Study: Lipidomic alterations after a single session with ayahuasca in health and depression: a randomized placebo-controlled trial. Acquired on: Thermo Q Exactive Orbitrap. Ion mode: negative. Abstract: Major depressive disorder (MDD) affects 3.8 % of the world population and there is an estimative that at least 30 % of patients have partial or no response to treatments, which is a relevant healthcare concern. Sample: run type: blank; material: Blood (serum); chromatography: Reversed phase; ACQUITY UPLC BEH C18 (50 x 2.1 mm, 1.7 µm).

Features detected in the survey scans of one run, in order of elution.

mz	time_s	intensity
193.087	374	7.3e4
313.238	374	6.6e4
146.918	375	9.4e4
448.846	375	8.5e4
517.003	375	7.9e4
139.007	375	7.4e4
336.952	375	7.2e4
391.316	375	6.9e4
155.008	375	6.5e4
217.017	376	1.6e5
347.878	376	9.2e4
343.176	376	8.6e4
451.875	376	7.6e4
246.994	376	6.9e4
141.056	376	6.9e4
304.964	377	9.9e4
465.335	377	8.9e4
356.977	377	9.4e4
127.897	377	8.3e4
357.192	377	7.2e4
257.176	377	6.6e4
532.981	379	1.4e5
117.929	379	8.5e4
146.961	379	1.9e5
490.873	379	9.5e4
407.265	379	6.6e4
361.187	379	6.5e4
217.014	380	3.6e5
117.056	380	9.4e4
229.144	380	8.9e4
165.041	380	8.7e4
572.805	380	8.5e4
165.056	380	7.3e4
199.053	380	6.5e4
216.919	381	1.6e5
591.279	381	7.9e4
153.092	381	7.9e4
165.019	381	7.6e4
141.024	382	2.9e5
140.972	382	1.7e5
182.989	382	1.1e5
225.113	382	7.8e4
113.024	382	7.1e4
469.311	382	6.1e4
141.011	382	2.7e5
391.305	382	8.7e4
146.974	382	8.1e4
157.036	382	7.8e4
144.028	382	6.6e4
176.981	383	1.1e5
249.150	383	9.6e4
147.013	384	1.0e5
169.936	384	8.1e4
275.150	384	7.1e4
492.246	385	1.1e5
301.077	385	8.3e4
215.165	385	7.2e4
417.322	385	6.5e4
141.027	385	1.0e5
206.980	385	9.4e4
418.913	385	8.5e4
214.189	385	8.0e4
311.296	385	6.5e4
227.092	386	7.4e4
352.949	386	7.4e4
301.165	386	6.4e4
141.011	387	3.1e5
146.960	387	1.9e5
434.932	387	1.3e5
327.181	387	1.1e5
212.929	387	9.2e4
355.010	387	8.8e4
131.035	387	7.5e4
234.929	387	8.1e4
616.326	387	7.9e4
293.945	387	6.4e4
153.092	388	9.7e4
270.252	388	9.7e4
255.124	388	8.2e4
142.012	388	7.8e4
508.812	388	6.3e4
276.943	389	9.9e4
230.935	389	8.8e4
193.087	389	8.0e4
846.614	389	7.6e4
125.900	390	1.7e5
171.020	390	9.2e4
113.061	390	9.2e4
345.155	390	8.9e4
343.176	390	8.1e4
451.876	390	8.0e4
159.103	391	1.3e5
169.123	391	8.4e4
619.301	391	8.4e4
116.921	391	7.6e4
375.996	392	2.4e5
344.999	392	1.4e5
116.080	392	9.1e4
117.019	392	8.7e4
165.019	392	6.7e4
375.293	392	1.4e5
125.043	392	1.3e5
387.203	392	9.1e4
149.061	392	8.9e4
431.228	392	8.4e4
229.144	392	8.3e4
522.239	392	7.9e4
259.119	392	7.9e4
169.017	392	7.5e4
448.846	392	6.3e4
213.113	393	9.1e4
329.161	394	8.7e4
274.879	394	8.0e4
139.076	394	7.3e4
246.994	394	7.2e4
276.931	395	1.3e5
469.312	395	9.5e4
457.998	395	9.2e4
838.560	395	9.2e4
243.160	395	8.5e4
331.176	395	7.2e4
361.187	395	7.0e4
300.263	395	6.8e4
445.243	395	6.6e4
375.203	395	6.4e4
239.096	395	1.2e5
442.980	396	1.5e5
229.108	396	6.8e4
144.028	396	6.3e4
217.088	397	1.6e5
173.118	397	1.4e5
391.316	397	9.0e4
406.936	397	8.8e4
817.579	397	8.4e4
357.192	397	7.8e4
175.098	397	6.4e4
146.960	397	1.9e5
375.166	397	7.5e4
617.322	397	7.3e4
141.063	399	1.5e5
194.928	399	1.0e5
352.949	399	8.9e4
415.234	399	8.9e4
165.041	399	7.7e4
213.015	399	6.1e4
231.087	400	9.4e4
301.129	400	7.9e4
165.056	400	6.8e4
301.165	400	8.3e4
249.150	400	7.3e4
127.076	401	9.9e4
355.010	401	8.7e4
163.040	401	8.6e4
259.155	401	8.1e4
187.061	401	7.3e4
293.945	401	6.2e4
243.160	402	8.7e4
258.916	402	7.8e4
217.014	403	3.6e5
146.972	403	2.3e5
176.981	403	8.2e4
141.056	403	6.7e4
513.303	403	6.5e4
217.086	403	1.5e5
169.936	403	1.1e5
483.263	403	1.0e5
213.077	403	8.4e4
305.161	403	8.3e4
517.004	403	8.0e4
189.007	403	7.7e4
327.180	403	7.6e4
445.243	403	7.0e4
369.301	403	6.8e4
275.972	403	6.7e4
329.161	404	1.0e5
407.265	404	9.5e4
167.928	404	8.7e4
280.236	404	6.9e4
298.247	404	6.8e4
116.080	405	1.0e5
313.165	406	9.5e4
230.934	406	8.7e4
316.925	406	7.9e4
283.191	406	7.3e4
253.144	406	8.3e4
131.061	406	7.8e4
246.994	406	7.7e4
396.146	406	6.3e4
361.012	407	1.1e5
846.613	407	1.1e5
418.913	407	8.9e4
113.024	407	7.6e4
285.207	407	7.5e4
347.171	407	7.0e4
255.124	407	6.9e4
216.917	408	1.5e5
378.985	408	1.2e5
257.239	408	8.9e4
300.262	408	7.6e4
169.017	408	6.2e4
414.873	408	6.2e4
271.119	408	1.2e5
259.119	408	1.1e5
123.056	408	7.3e4
301.078	408	6.7e4
336.952	408	6.6e4
261.134	408	6.5e4
146.960	409	2.1e5
273.134	409	1.1e5
188.972	409	8.0e4
142.023	409	6.9e4
141.011	410	3.5e5
146.961	410	1.5e5
283.155	410	8.5e4
217.017	411	1.5e5
145.087	411	1.0e5
201.016	411	6.7e4
163.896	411	6.4e4
274.962	413	9.5e4
424.856	413	8.5e4
113.024	413	7.4e4
219.999	413	1.0e5
591.280	414	8.8e4
410.162	414	7.0e4
206.980	415	1.1e5
163.040	415	1.0e5
311.295	415	6.9e4
279.039	415	6.6e4
217.014	416	3.2e5
301.011	416	1.2e5
512.838	416	1.1e5
619.301	416	9.6e4
259.155	416	8.1e4
147.015	416	7.2e4
204.026	417	1.2e5
271.228	417	1.1e5
299.150	417	9.8e4
144.028	417	8.8e4
534.821	417	8.6e4
189.979	417	7.9e4
165.056	417	6.7e4
492.247	418	1.1e5
401.218	418	1.0e5
199.053	418	8.7e4
215.165	418	8.4e4
407.265	418	7.7e4
187.061	418	7.2e4
391.316	418	6.6e4
141.026	419	1.1e5
213.015	419	1.0e5
139.023	419	8.8e4
188.005	419	6.1e4
412.874	419	1.1e5
406.936	419	8.5e4
345.155	419	7.7e4
289.129	419	6.7e4
318.036	419	6.2e4
130.992	420	2.8e5
140.913	420	2.0e5
125.900	420	1.6e5
331.176	420	8.0e4
229.108	420	7.9e4
139.077	420	7.7e4
128.005	420	7.4e4
165.019	421	6.9e4
508.813	421	6.3e4
517.003	421	6.2e4
216.916	421	1.2e5
257.140	421	9.5e4
175.097	421	8.2e4
234.928	421	7.9e4
445.243	421	6.8e4
435.861	421	6.6e4
298.247	421	6.5e4
313.165	422	9.3e4
591.279	422	6.7e4
465.574	422	6.2e4
243.953	423	1.1e5
230.935	423	8.3e4
375.202	423	6.5e4
183.005	424	1.0e5
132.923	424	9.3e4
167.928	424	7.7e4
157.994	425	9.7e4
378.985	425	8.5e4
490.873	426	1.2e5
492.247	426	8.0e4
131.061	426	7.8e4
293.945	426	7.5e4
141.012	426	2.9e5
213.113	426	6.5e4
282.252	427	8.3e4
158.939	427	8.2e4
387.202	427	7.7e4
139.007	427	6.7e4
153.056	427	6.6e4
355.010	428	8.4e4
303.145	428	8.1e4
333.155	428	6.9e4
122.025	429	7.6e4
142.975	429	6.6e4
465.280	429	1.3e5
187.134	429	1.1e5
270.252	429	9.5e4
246.994	429	9.3e4
369.301	429	9.0e4
131.035	429	6.6e4
261.134	429	6.3e4
327.254	429	6.2e4
843.594	430	8.4e4
313.238	430	8.3e4
142.012	430	8.2e4
141.063	431	1.3e5
127.076	431	1.2e5
245.103	431	9.2e4
185.028	431	7.7e4
163.040	432	1.0e5
169.123	432	6.9e4
327.181	432	9.5e4
423.384	432	8.3e4
428.915	432	8.0e4
213.077	432	6.7e4
125.900	433	1.3e5
304.964	433	1.0e5
175.097	433	8.1e4
116.080	433	8.0e4
229.108	433	7.6e4
274.962	433	6.4e4
334.993	434	1.0e5
508.356	434	8.9e4
276.943	434	7.3e4
116.921	434	7.1e4
141.011	434	3.1e5
347.878	434	1.0e5
591.279	434	9.3e4
508.812	434	7.5e4
211.098	434	7.4e4
169.051	434	7.3e4
375.293	434	7.0e4
256.958	434	6.9e4
225.113	434	6.3e4
227.092	435	9.2e4
257.240	435	8.5e4
522.239	435	8.3e4
182.989	435	8.2e4
199.053	435	6.5e4
619.300	436	1.0e5
276.931	436	8.9e4
300.262	436	7.6e4
127.897	436	6.5e4
146.960	437	2.0e5
225.150	437	8.4e4
183.066	437	8.2e4
197.118	437	7.8e4
490.872	437	7.7e4
167.071	437	6.7e4
251.148	437	6.2e4
178.014	437	6.2e4
217.108	437	1.1e5
457.998	437	9.7e4
332.884	437	8.8e4
418.913	437	8.6e4
146.919	437	7.9e4
217.021	437	7.4e4
479.323	437	6.4e4
117.056	438	1.0e5
146.918	438	8.9e4
299.150	438	8.0e4
216.992	439	3.0e5
406.936	439	9.6e4
217.086	440	1.1e5
407.265	440	9.7e4
259.155	440	7.2e4
448.846	440	6.2e4
141.008	440	1.1e5
136.863	440	1.1e5
257.103	440	9.6e4
522.239	440	9.3e4
261.134	440	9.0e4
143.035	440	7.9e4
508.357	440	6.9e4
139.077	440	6.5e4
137.061	441	6.6e4
301.077	442	7.9e4
131.035	442	7.6e4
469.311	442	7.4e4
357.192	443	8.3e4
274.962	443	8.2e4
183.005	443	7.5e4
410.163	443	7.3e4
169.936	444	7.6e4
113.024	444	6.7e4
146.960	445	1.9e5
412.874	445	9.4e4
375.166	445	7.5e4
287.114	445	6.6e4
283.192	445	6.3e4
375.294	446	9.9e4
146.974	446	9.8e4
234.929	446	8.4e4
